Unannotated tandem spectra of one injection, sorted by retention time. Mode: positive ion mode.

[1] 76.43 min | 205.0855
Mz = { 95.0354,105.1457,109.1115,123.1365,149.1084,163.2048,163.8724,188.1494 };
RelativeIntensity = { 0.086,0.193,0.095,0.046,1.000,0.521,0.087,0.075 };

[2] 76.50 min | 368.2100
Mz = { 132.1777,191.2269,194.0949,305.2675,307.3552,308.3633,310.3565,311.2574,350.3732,351.4207 };
RelativeIntensity = { 1.000,0.013,0.013,0.013,0.021,0.038,0.029,0.011,0.211,0.063 };

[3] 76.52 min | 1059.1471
Mz = { 550.9385,595.8485,807.7767,934.1072,971.2280,975.0382,999.1431,1003.2513,1006.4556,1024.3464,1040.4857,1041.4114,1042.3959,1043.4105 };
RelativeIntensity = { 0.012,0.010,0.011,0.010,0.010,0.016,0.014,0.011,0.013,0.027,0.015,0.140,1.000,0.018 };

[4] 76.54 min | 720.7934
Mz = { 184.1620,339.4008,357.7537,577.6813,579.8208,605.7330,635.2109,660.4479,661.2493,661.9131,662.9059,676.4347,684.8461,685.8409,702.3059,702.9719,703.9878,704.7430 };
RelativeIntensity = { 0.153,0.046,0.246,0.043,0.157,0.076,0.040,0.047,0.056,0.058,0.056,0.046,0.086,0.067,0.163,1.000,0.990,0.049 };

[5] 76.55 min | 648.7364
Mz = { 340.3924,648.7350 };
RelativeIntensity = { 0.006,1.000 };

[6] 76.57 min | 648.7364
Mz = { 630.7783 };
RelativeIntensity = { 1.000 };

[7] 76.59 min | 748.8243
Mz = { 184.1469,301.8040,366.6520,426.7360,510.8715,576.9831,594.9570,607.8961,618.9285,636.8612,661.0214,688.8552,690.6471,703.9716,705.7329,730.2975,731.0323,731.9969 };
RelativeIntensity = { 0.082,0.201,0.109,0.070,0.083,0.129,0.149,0.291,0.141,0.095,0.230,0.083,0.076,0.075,0.310,0.090,1.000,0.719 };

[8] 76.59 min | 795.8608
Mz = { 132.1382,664.7307,795.8496 };
RelativeIntensity = { 0.018,0.140,1.000 };

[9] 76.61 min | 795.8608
Mz = { 664.9589,665.6334 };
RelativeIntensity = { 1.000,0.053 };

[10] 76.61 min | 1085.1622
Mz = { 109.9775,184.0731,203.8571,232.9403,247.8453,286.3292,670.5725,871.4808 };
RelativeIntensity = { 0.082,1.000,0.086,0.095,0.092,0.093,0.104,0.087 };

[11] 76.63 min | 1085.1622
Mz = { 538.8079,606.8296,803.9878,832.6484,834.0444,931.4041,941.3391,1012.5284,1026.2412,1028.2317,1033.5012,1040.4399,1051.4183,1054.3933,1055.2578,1067.6821,1068.4979,1069.5255 };
RelativeIntensity = { 0.031,0.035,0.029,0.041,0.045,0.027,0.028,0.062,0.098,0.060,0.161,0.033,1.000,0.030,0.034,0.089,0.310,0.592 };

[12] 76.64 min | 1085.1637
Mz = { 102.0077,184.0730,205.2502,216.2127,243.1734,302.9753,686.2697,877.9813,1067.1802 };
RelativeIntensity = { 0.045,1.000,0.048,0.057,0.110,0.052,0.052,0.051,0.098 };

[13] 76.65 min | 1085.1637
Mz = { 538.8536,831.8539,832.9758,898.2594,1003.3628,1011.5002,1025.1752,1026.1951,1032.4670,1040.3212,1049.4382,1050.4370,1051.5247,1053.5468,1055.6562,1066.7871,1067.5380,1068.4613 };
RelativeIntensity = { 0.031,0.047,0.100,0.032,0.033,0.089,0.049,0.035,0.194,0.039,0.155,1.000,0.040,0.031,0.031,0.238,0.630,0.734 };

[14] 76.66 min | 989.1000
Mz = { 97.1012,132.0771,258.1010,300.3248,301.1347,340.3593,356.3904,424.2296,445.4947,468.3840,474.2219,477.2117,495.1816,652.0747,672.7726,691.7332,802.3162,897.8926 };
RelativeIntensity = { 0.478,0.447,0.438,0.655,0.483,0.464,1.000,0.442,0.435,0.478,0.476,0.510,0.468,0.481,0.461,0.443,0.452,0.442 };

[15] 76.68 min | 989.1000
Mz = { 565.2676,633.1295,660.8230,737.9357,892.5023,901.6088,928.6792,929.3384,930.0193,931.0780,931.9054,943.1895,954.1016,959.4656,970.4038,971.1779,972.2517,972.9655 };
RelativeIntensity = { 0.031,0.068,0.029,0.031,0.052,0.029,0.035,0.053,0.039,0.038,0.034,0.033,0.097,0.048,0.171,0.352,1.000,0.044 };

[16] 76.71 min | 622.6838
Mz = { 604.9221,606.0335 };
RelativeIntensity = { 1.000,0.053 };

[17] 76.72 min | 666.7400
Mz = { 648.0780,649.0710 };
RelativeIntensity = { 1.000,0.171 };

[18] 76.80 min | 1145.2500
Mz = { 268.9363,607.9196,640.9257,867.9847,891.9288,893.0459,1061.8156,1064.5140,1085.4392,1086.2352,1087.4086,1089.2645,1090.4761,1101.6810,1107.5028,1126.8380,1127.7604,1128.7395 };
RelativeIntensity = { 0.083,0.207,0.090,0.082,0.117,0.180,0.094,0.095,0.263,0.114,0.092,0.088,0.120,0.085,0.118,0.128,1.000,0.078 };

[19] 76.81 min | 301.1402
Mz = { 125.0931,139.1832,140.1709,147.1805,149.1696,160.9458,162.1998,179.1168,181.2345,215.0967,231.2772,241.2784,259.0128,259.8448,271.3280,292.2265 };
RelativeIntensity = { 0.070,0.084,0.488,0.083,0.130,0.067,0.323,0.339,0.151,0.231,0.180,0.924,1.000,0.091,0.129,0.106 };

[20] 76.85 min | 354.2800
Mz = { 103.1228,175.1844,295.2783,335.7778,337.4095 };
RelativeIntensity = { 1.000,0.576,0.012,0.027,0.354 };

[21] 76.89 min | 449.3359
Mz = { 209.2121,303.3638,343.1476,351.7232,365.2132,379.4476,386.6644,388.6881,391.4695,393.4591,396.1526,397.7512,402.4788,403.7903,431.5234,432.5000,433.3652,440.8212 };
RelativeIntensity = { 0.040,0.036,0.050,0.042,0.032,0.041,0.033,0.039,0.084,0.039,0.047,0.038,0.033,0.140,1.000,0.277,0.147,0.076 };

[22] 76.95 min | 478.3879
Mz = { 225.1769,375.6915,393.3558,415.3798,418.4850,419.3474,421.4686,433.6767,434.5187,436.2585,442.5380,443.5386,448.1403,460.5480,461.4703,462.1889,469.5316,470.2408 };
RelativeIntensity = { 0.095,0.061,0.068,0.104,0.212,0.187,0.127,0.138,0.073,0.104,0.176,0.180,0.082,1.000,0.584,0.082,0.133,0.078 };

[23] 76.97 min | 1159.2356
Mz = { 394.7374,553.9055,574.7236,663.9191,754.7064,811.1407,824.1617,985.3521,1070.1195,1074.3730,1094.8538,1100.2357,1103.2145,1115.9906,1131.5193,1141.3405,1142.0216,1142.6503 };
RelativeIntensity = { 0.128,0.147,0.194,0.165,0.137,0.132,0.195,0.127,0.153,0.136,0.126,0.268,0.171,0.178,0.166,1.000,0.280,0.273 };

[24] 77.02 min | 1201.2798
Mz = { 544.8278,611.7637,624.8461,700.7900,710.9705,714.2062,723.2118,1001.4669,1102.7449,1130.6747,1136.7375,1141.2830,1143.2842,1145.6610,1164.6088,1183.5568,1184.4180,1192.5150 };
RelativeIntensity = { 0.112,0.148,0.133,0.109,0.106,0.178,0.136,0.111,0.150,0.141,0.163,0.120,0.126,0.462,0.138,1.000,0.466,0.116 };

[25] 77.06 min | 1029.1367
Mz = { 142.0299,162.0456,184.0728,189.1472,245.2426,296.3302,306.8458,307.9217,436.9233,534.1932,547.0697,564.4533,591.5718,593.2419,613.9461,767.5170,1011.1147,1029.1244 };
RelativeIntensity = { 0.059,0.057,0.088,0.052,0.054,0.059,0.061,0.053,0.049,0.058,0.053,0.056,0.050,0.058,0.048,0.052,0.132,1.000 };

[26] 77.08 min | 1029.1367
Mz = { 356.6814,689.0050,747.1346,759.1439,794.7704,806.3381,945.8910,969.3658,970.0704,971.3842,983.5337,984.1792,992.7239,995.0223,998.6301,999.4452,1011.2427,1012.4073 };
RelativeIntensity = { 0.056,0.052,0.071,0.050,0.055,0.071,0.057,0.159,0.105,0.081,0.073,0.047,0.056,0.080,0.094,0.225,1.000,0.634 };

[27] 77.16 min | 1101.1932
Mz = { 622.4933,666.2228,761.1002,983.7177,1003.3511,1041.2352,1043.2782,1048.5060,1065.2789,1066.4871,1071.4484,1082.8113,1083.5573,1084.5062 };
RelativeIntensity = { 0.011,0.014,0.014,0.013,0.011,0.012,0.012,0.027,0.015,0.060,0.012,0.033,0.102,1.000 };

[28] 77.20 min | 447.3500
Mz = { 141.1142,149.1747,235.2953,289.1770,290.3174,297.9253,307.3202,341.2879,343.3071,358.3406,359.4148,388.2417,411.4076,412.1882,430.5117,431.2821,432.1913,438.3050 };
RelativeIntensity = { 0.599,0.053,0.036,1.000,0.020,0.023,0.299,0.021,0.020,0.032,0.018,0.026,0.026,0.019,0.133,0.376,0.025,0.017 };

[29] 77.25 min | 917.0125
Mz = { 282.3146,296.3305,300.3254,328.3567,338.3773,352.3931,356.3880,899.0021,917.0135 };
RelativeIntensity = { 0.014,0.039,0.149,0.015,0.036,0.065,0.283,0.049,1.000 };

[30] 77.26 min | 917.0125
Mz = { 899.3330,900.3409 };
RelativeIntensity = { 1.000,0.302 };

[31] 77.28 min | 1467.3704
Mz = { 665.9667,854.7936,859.3798,864.2441,879.0769,881.0879,905.1401,906.2581,907.2115,1335.9663,1365.7832,1368.6809,1393.0695,1406.9448,1407.7468,1448.9579,1450.0074,1450.8728 };
RelativeIntensity = { 0.201,0.264,0.176,0.405,0.157,0.155,0.314,0.641,0.519,0.286,0.304,0.202,0.151,0.461,0.181,0.326,1.000,0.454 };

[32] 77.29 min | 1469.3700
Mz = { 552.7924,608.8838,665.0355,688.0314,805.2823,861.1787,862.0702,863.0461,864.1792,889.1698,917.3342,918.3757,1384.9349,1413.8207,1431.3274,1451.0579,1451.8398,1452.8665 };
RelativeIntensity = { 0.116,0.214,0.105,0.090,0.163,0.355,0.449,0.083,0.119,0.100,1.000,0.317,0.075,0.088,0.228,0.166,0.095,0.164 };

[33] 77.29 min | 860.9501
Mz = { 184.0729,282.3156,296.3307,300.3253,328.3575,338.3777,352.3930,356.3878,842.9390,860.9497 };
RelativeIntensity = { 0.009,0.016,0.046,0.176,0.013,0.012,0.026,0.095,0.035,1.000 };

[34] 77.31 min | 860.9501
Mz = { 843.2585,844.2135 };
RelativeIntensity = { 1.000,0.292 };

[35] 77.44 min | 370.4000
Mz = { 128.1166,177.2300,195.1456,206.2010,227.1996,265.3063,282.3196,285.1827,288.2211,295.1497,311.2445,312.2380,324.3279,329.1688,335.3501,353.3846,354.1924,362.1417 };
RelativeIntensity = { 0.123,0.111,0.225,0.070,0.081,0.076,0.058,0.182,0.101,0.167,0.155,0.156,0.084,0.414,0.108,1.000,0.084,0.118 };

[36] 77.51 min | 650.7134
Mz = { 590.6507,592.6082,632.9113,633.7653 };
RelativeIntensity = { 0.059,0.036,1.000,0.179 };

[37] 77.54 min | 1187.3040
Mz = { 592.8611,599.9182,607.6477,608.8424,824.3624,857.9824,859.3939,933.8761,997.5667,1056.0480,1086.0558,1102.4342,1114.9481,1127.3075,1131.4576,1132.4591,1169.6675,1171.0568 };
RelativeIntensity = { 0.106,0.111,0.104,0.133,0.229,0.190,0.107,0.189,0.164,0.094,0.097,0.130,0.093,0.121,0.131,0.165,1.000,0.116 };

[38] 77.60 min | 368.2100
Mz = { 132.1658,132.8292,162.9816,175.1898,256.2647,283.2812,284.2943,295.2847,296.7563,324.9581,332.7539,336.6755 };
RelativeIntensity = { 1.000,0.123,0.014,0.011,0.012,0.023,0.011,0.013,0.023,0.015,0.034,0.012 };

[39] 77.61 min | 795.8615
Mz = { 132.1380,352.3927,356.3882,646.7206,664.7310,795.8542 };
RelativeIntensity = { 0.157,0.140,0.017,0.069,1.000,0.030 };

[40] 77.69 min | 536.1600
Mz = { 149.0446,167.0552,221.0840,223.0628,281.0507,299.0613,320.9188,341.0167,344.9756,358.8422,359.0282,415.0356,417.8563,434.8589,451.8616,476.7582,476.8695,503.1057 };
RelativeIntensity = { 0.407,0.141,0.105,0.082,0.510,1.000,0.146,0.071,0.134,0.065,0.154,0.547,0.366,0.073,0.108,0.152,0.780,0.083 };

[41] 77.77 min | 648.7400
Mz = { 630.6942,631.7359 };
RelativeIntensity = { 1.000,0.667 };

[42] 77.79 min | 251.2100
Mz = { 98.1292,109.0514,124.1325,132.1223,139.1656,140.1631,141.1763,152.1771,153.1678,154.1744,166.1454,193.2243,205.2547,208.2591,209.2304,223.2507,233.2421,234.2535 };
RelativeIntensity = { 0.048,0.020,0.126,0.022,0.105,0.024,0.018,0.015,0.116,1.000,0.016,0.079,0.036,0.023,0.020,0.029,0.300,0.173 };

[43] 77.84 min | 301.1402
Mz = { 114.0941,126.1659,156.0093,171.1485,179.2216,199.1358,202.2274,216.2641,225.2846,241.2876,256.7250,259.3277,265.2991,266.2485,284.3133,285.2737 };
RelativeIntensity = { 0.083,0.044,0.248,0.136,0.151,0.362,0.303,0.132,0.056,0.209,0.280,0.524,0.355,0.189,1.000,0.066 };

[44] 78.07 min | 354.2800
Mz = { 103.1195,173.9636,175.2099,267.1428,269.3138,294.2008,318.3943,319.3499,335.4155,337.3709 };
RelativeIntensity = { 1.000,0.014,0.641,0.015,0.010,0.034,0.010,0.010,0.028,0.355 };

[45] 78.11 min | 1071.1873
Mz = { 578.2902,802.2325,901.8851,913.2964,925.0927,964.5654,970.1046,987.0059,994.0935,1011.2153,1012.4583,1026.7245,1035.3333,1036.0739,1052.9835,1053.6284,1054.4390,1056.2379 };
RelativeIntensity = { 0.084,0.103,0.079,0.078,0.102,0.102,0.102,0.121,0.088,0.163,0.079,0.076,0.165,0.097,0.458,0.957,1.000,0.147 };

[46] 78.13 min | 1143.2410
Mz = { 357.4191,536.6746,706.1688,720.9114,739.6633,829.7646,898.8527,909.2040,981.3895,1030.4010,1058.9736,1100.4265,1102.8713,1107.5513,1113.3939,1124.4624,1125.5513,1126.5294 };
RelativeIntensity = { 0.117,0.108,0.107,0.136,0.136,0.101,0.117,0.109,0.096,0.112,0.088,0.118,0.118,0.093,0.108,0.188,1.000,0.466 };

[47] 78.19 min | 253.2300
Mz = { 113.1175,138.1501,140.1670,153.1730,154.1615,155.1481,169.1560,181.2346,182.1311,183.1750,195.1556,196.2510,197.1486,211.0845,212.1485,217.2012,235.2810,236.2934 };
RelativeIntensity = { 0.041,0.423,0.123,0.209,0.219,0.044,0.022,1.000,0.015,0.025,0.115,0.726,0.025,0.138,0.012,0.019,0.956,0.365 };

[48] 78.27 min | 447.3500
Mz = { 141.1378,149.1823,167.1794,287.7773,289.2710,307.3799,337.3818,362.3730,363.3030,386.7169,387.7892,389.4715,390.7820,404.4306,410.6755,430.4973,431.2892,432.4240 };
RelativeIntensity = { 0.542,0.070,0.030,0.068,1.000,0.475,0.018,0.029,0.023,0.035,0.057,0.092,0.017,0.017,0.017,0.100,0.374,0.018 };

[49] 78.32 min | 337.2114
Mz = { 123.1643,151.1206,179.0944,209.2564,210.1304,219.2131,221.2490,237.2452,249.3018,253.2790,265.2264,267.0671,279.2797,280.3106,294.2743,295.3690,319.2979,320.2297 };
RelativeIntensity = { 0.093,0.074,0.091,0.051,0.040,0.040,0.037,0.048,0.065,0.068,0.111,0.044,0.161,0.101,0.081,0.174,1.000,0.202 };

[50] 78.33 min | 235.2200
Mz = { 104.1348,124.1200,132.8925,149.9963,165.2104,166.0899,167.1383,191.1465,193.2001,194.1718,205.2491,217.2655 };
RelativeIntensity = { 0.021,0.028,0.062,0.019,0.113,0.060,0.025,0.030,1.000,0.029,0.071,0.924 };

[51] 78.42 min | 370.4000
Mz = { 128.1502,195.1035,237.2952,285.1971,286.1981,292.2982,295.1399,310.3561,311.3067,312.2645,313.3439,328.4044,329.2101,334.3320,335.3602,342.3672,353.4217,362.3098 };
RelativeIntensity = { 0.050,0.072,0.047,0.184,0.083,0.052,0.075,0.197,0.085,0.150,0.081,0.189,0.405,0.192,0.083,0.068,1.000,0.046 };

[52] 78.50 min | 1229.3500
Mz = { 509.5363,564.8848,593.0044,607.9435,620.9299,666.9021,668.3950,895.9968,1131.5682,1143.4794,1168.9194,1169.5785,1170.5371,1176.8546,1199.9515,1211.7136,1212.6875,1221.2262 };
RelativeIntensity = { 0.107,0.111,0.104,0.118,0.123,0.131,0.175,0.170,0.132,0.114,0.260,0.119,0.141,0.176,0.136,1.000,0.236,0.140 };

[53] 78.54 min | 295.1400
Mz = { 151.0326,161.9375,184.0066,234.1665,249.3102,251.2881 };
RelativeIntensity = { 0.385,0.462,0.327,0.504,1.000,0.707 };

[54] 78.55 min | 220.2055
Mz = { 80.9665,110.0577,134.1602,136.1789,138.1019,160.1997,161.1168,190.1610,203.2330 };
RelativeIntensity = { 0.037,0.051,0.312,0.101,0.061,1.000,0.449,0.105,0.618 };

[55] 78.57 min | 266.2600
Mz = { 139.0412,141.1829,151.1876,155.1603,156.1789,168.1843,181.1531,182.2085,192.1197,195.2228,206.2142,222.1648,223.9814,224.9494,238.1548,248.2242,249.2652,249.9305 };
RelativeIntensity = { 0.102,0.210,0.527,0.168,0.032,0.108,0.483,0.112,0.051,0.259,0.202,0.046,0.509,0.041,0.110,1.000,0.428,0.116 };

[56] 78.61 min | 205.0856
Mz = { 123.1522,145.8631,148.1524,149.1287,162.1815,163.1451,187.1750,188.1242,188.8865,203.0338 };
RelativeIntensity = { 0.039,0.146,0.188,1.000,0.167,0.725,0.613,0.037,0.055,0.147 };

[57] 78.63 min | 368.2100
Mz = { 132.1509,241.2160,283.3211,308.3724,309.3816,310.3401,311.1397,323.3456,326.0509,332.2228,333.1826 };
RelativeIntensity = { 1.000,0.010,0.012,0.062,0.032,0.041,0.011,0.042,0.023,0.034,0.025 };

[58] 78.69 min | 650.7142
Mz = { 565.3047,566.3825,590.6345,592.4617,594.6052,632.9246,633.8677 };
RelativeIntensity = { 0.052,0.037,0.075,0.044,0.067,1.000,0.209 };

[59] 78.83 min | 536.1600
Mz = { 149.0447,167.0554,221.0840,223.0635,239.0947,281.0508,299.0614,320.9192,341.0168,344.9760,359.0277,415.0361,417.8563,434.8599,451.8620,476.7581,476.8697,503.1063 };
RelativeIntensity = { 0.385,0.140,0.093,0.105,0.074,0.549,1.000,0.096,0.066,0.142,0.158,0.522,0.277,0.063,0.073,0.080,0.591,0.085 };

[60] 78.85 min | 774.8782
Mz = { 773.8705,774.4522,774.4995,774.5806,774.6293,774.8768,775.0954,775.1632,775.2272,775.2934,775.3587 };
RelativeIntensity = { 0.007,0.006,0.005,0.007,0.006,1.000,0.006,0.008,0.007,0.006,0.006 };

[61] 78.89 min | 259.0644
Mz = { 112.1415,117.9185,121.1245,125.1643,140.1413,149.1859,162.1773,163.0019,165.1740,181.1822,185.2245,186.0388,198.1907,201.2325,203.0389,221.9036 };
RelativeIntensity = { 0.055,0.075,0.031,0.042,0.054,0.031,0.802,0.142,0.027,0.029,1.000,0.066,0.324,0.037,0.287,0.030 };

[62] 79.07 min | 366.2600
Mz = { 179.9837,203.2071,221.1957,249.2932,254.1425,267.8600,282.1624,292.3307,304.7567,306.3749,307.2667,308.2317,309.2013,322.3774,325.2711,332.2920,337.3557,349.3752 };
RelativeIntensity = { 0.115,0.094,0.111,0.171,0.094,0.289,0.273,0.132,0.114,0.553,0.426,0.361,0.276,0.290,0.116,0.092,0.130,1.000 };

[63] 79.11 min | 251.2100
Mz = { 105.1354,107.9387,111.1011,124.8916,127.0767,134.1708,135.1429,149.1684,151.0408,175.0744,176.0771,191.2331,208.0882,209.2407,233.2852,234.2979 };
RelativeIntensity = { 0.052,0.040,0.040,0.039,0.041,0.122,0.033,0.039,0.039,0.058,0.042,0.372,0.046,0.150,1.000,0.625 };

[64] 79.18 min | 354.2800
Mz = { 103.1196,175.1400,175.8036,270.1630,294.2930,296.2878,318.3344,337.3638 };
RelativeIntensity = { 1.000,0.649,0.046,0.012,0.033,0.012,0.017,0.346 };

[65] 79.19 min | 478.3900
Mz = { 102.1276,103.1312,109.1009,123.1163,167.9931,211.0954,263.8995,281.9107,304.9035,322.9139,360.8380,394.8436,418.8540,419.8515,437.8635,443.2433,472.8636 };
RelativeIntensity = { 0.134,0.042,0.044,0.030,0.045,0.018,0.023,0.027,0.126,0.277,0.257,0.023,0.050,1.000,0.050,0.018,0.018 };

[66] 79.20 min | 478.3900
Mz = { 124.0271,282.2562,337.3219,360.7298,393.3468,394.2280,402.3904,415.4546,420.4938,421.3385,422.3607,432.8144,434.4649,435.3401,436.4163,442.5275,443.5169,462.5021 };
RelativeIntensity = { 0.181,0.189,0.887,0.399,0.616,0.326,0.305,0.380,1.000,0.218,0.261,0.368,0.230,0.235,0.361,0.279,0.310,0.453 };

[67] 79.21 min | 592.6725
Mz = { 591.4251,591.4707,591.5108,591.6624,592.0363,592.0780,592.1671,592.2969,592.3405,592.3824,592.4296,592.4690,592.5128,592.6733,592.8608,592.9070,592.9499,592.9973 };
RelativeIntensity = { 0.006,0.006,0.006,0.909,0.006,0.006,0.006,0.006,0.006,0.006,0.009,0.007,0.007,1.000,0.006,0.006,0.006,0.006 };

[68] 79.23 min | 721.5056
Mz = { 125.0005,184.0729,185.0760,198.2255,266.1044,352.3919,380.4226,445.1845,498.7522,620.0903 };
RelativeIntensity = { 0.028,1.000,0.053,0.019,0.020,0.038,0.051,0.022,0.022,0.019 };

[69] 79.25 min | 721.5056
Mz = { 184.1092,533.7075,580.8318,595.5387,597.7731,600.5459,623.6074,636.3836,637.1779,660.8517,661.7584,662.8035,663.7386,677.8068,685.9561,702.9349,703.8920,704.8268 };
RelativeIntensity = { 0.573,0.124,0.127,0.507,0.190,0.117,0.122,0.192,0.125,0.164,0.248,0.141,0.341,0.121,0.128,0.589,1.000,0.367 };

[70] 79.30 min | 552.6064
Mz = { 534.8282,535.8167 };
RelativeIntensity = { 1.000,0.357 };

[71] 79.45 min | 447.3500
Mz = { 123.1159,133.0888,149.0231,192.9205,229.7402,235.1415,331.3652,338.2997,343.8322,361.0244 };
RelativeIntensity = { 0.094,0.074,1.000,0.061,0.068,0.254,0.063,0.067,0.065,0.177 };

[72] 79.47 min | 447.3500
Mz = { 141.1852,149.0808,235.2511,253.3160,288.1116,289.2357,307.3171,362.2075,363.0686,387.3682,388.3291,389.4565,391.4519,403.4692,429.4314,430.4237,431.2577,438.2747 };
RelativeIntensity = { 0.622,0.058,0.090,0.044,0.088,1.000,0.346,0.053,0.046,0.046,0.052,0.071,0.045,0.057,0.349,0.134,0.431,0.039 };

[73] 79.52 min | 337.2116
Mz = { 123.1462,167.1663,179.2062,222.2836,237.1259,239.1973,252.2038,265.3192,274.3043,277.3462,278.2284,279.2821,281.2681,293.3354,294.3112,295.3332,296.2770,319.3826 };
RelativeIntensity = { 0.032,0.028,0.070,0.023,0.046,0.031,0.027,0.096,0.029,0.229,0.024,0.150,0.029,0.026,0.050,0.051,0.026,1.000 };

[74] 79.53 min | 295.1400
Mz = { 112.1439,141.0493,149.1703,163.0891,164.1580,193.2365,197.1543,217.9240,236.2688,239.1847,249.2767,250.1450,253.2876,260.2561,293.2801 };
RelativeIntensity = { 0.140,0.558,0.138,0.325,0.111,0.343,0.341,0.130,0.508,0.917,0.501,0.307,1.000,0.111,0.262 };

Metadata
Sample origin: Homo sapiens
Mass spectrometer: LTQ Orbitrap Velos
This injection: treatment: icMERS-CoV infection; time: 48 h; method: lipidomics LC-MS/MS positive mode, HSS T3 column, LTQ Orbitrap Velos; material: primary human airway epithelial cells
Data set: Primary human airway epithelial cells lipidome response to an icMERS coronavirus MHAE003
